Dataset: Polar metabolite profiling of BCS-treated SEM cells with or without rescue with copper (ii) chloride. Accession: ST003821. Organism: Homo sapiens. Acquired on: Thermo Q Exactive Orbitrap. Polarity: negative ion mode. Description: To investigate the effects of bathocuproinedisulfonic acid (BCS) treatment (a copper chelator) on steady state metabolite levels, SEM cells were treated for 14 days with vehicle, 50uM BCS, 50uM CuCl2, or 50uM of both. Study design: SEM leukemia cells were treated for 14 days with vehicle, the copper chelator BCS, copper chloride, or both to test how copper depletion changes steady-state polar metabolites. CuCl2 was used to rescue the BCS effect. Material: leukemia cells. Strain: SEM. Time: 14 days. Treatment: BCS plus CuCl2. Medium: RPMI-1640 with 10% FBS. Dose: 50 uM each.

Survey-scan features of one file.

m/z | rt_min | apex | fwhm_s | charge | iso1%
222.972 | 11.54 | 1.8e5 | 16 | - | -
291.036 | 11.56 | 9.8e5 | 14 | 1 | 13
402.012 | 11.56 | 1.7e5 | 16 | - | -
438.014 | 11.59 | 2.2e5 | 15 | 1 | 26
343.031 | 11.59 | 2.0e5 | 14 | 1 | 16
265.057 | 11.59 | 1.2e5 | 10 | - | -
407.084 | 11.61 | 2.4e5 | 32 | - | -
303.036 | 11.61 | 2.5e5 | 29 | - | -
345.047 | 11.61 | 1.6e5 | 35 | - | -
211.025 | 11.61 | 1.0e5 | 29 | - | -
335.043 | 11.63 | 7.7e5 | 15 | 1 | 10
458.903 | 11.63 | 7.4e5 | 26 | - | -
334.047 | 11.63 | 1.9e5 | 14 | - | -
172.958 | 11.64 | 7.7e5 | 27 | - | -
317.052 | 11.64 | 2.4e5 | 19 | 1 | 8
335.062 | 11.64 | 2.3e5 | 32 | - | -
168.981 | 11.64 | 2.0e5 | 11 | - | -
277.057 | 11.64 | 1.9e5 | 12 | - | -
232.925 | 11.64 | 1.1e5 | 9 | - | -
331.068 | 11.64 | 1.0e5 | 13 | - | -
221.009 | 11.66 | 4.0e5 | 9 | 1 | 14
177.019 | 11.66 | 2.1e5 | 12 | - | -
258.921 | 11.66 | 2.0e5 | 21 | - | -
154.015 | 11.66 | 1.5e5 | 15 | - | -
279.036 | 11.69 | 1.0e6 | 11 | 1 | 12
305.052 | 11.69 | 7.5e5 | 13 | 1 | 15
313.004 | 11.69 | 4.9e5 | 14 | 1 | 7
403.052 | 11.69 | 2.2e5 | 11 | - | -
231.015 | 11.69 | 1.3e5 | 12 | - | -
312.008 | 11.71 | 1.1e5 | 12 | - | -
340.931 | 11.71 | 1.0e5 | 9 | - | -
219.015 | 11.72 | 4.4e5 | 11 | - | -
390.982 | 11.72 | 3.4e5 | 8 | 1 | 12
205.036 | 11.72 | 1.8e5 | 11 | - | -
447.079 | 11.74 | 1.8e5 | 16 | 1 | 21
360.971 | 11.74 | 1.7e5 | 9 | 1 | 21
114.020 | 11.74 | 1.3e5 | 17 | - | -
158.010 | 11.77 | 6.3e5 | 9 | - | -
252.982 | 11.77 | 2.7e5 | 13 | - | -
262.953 | 11.77 | 2.4e5 | 6 | - | -
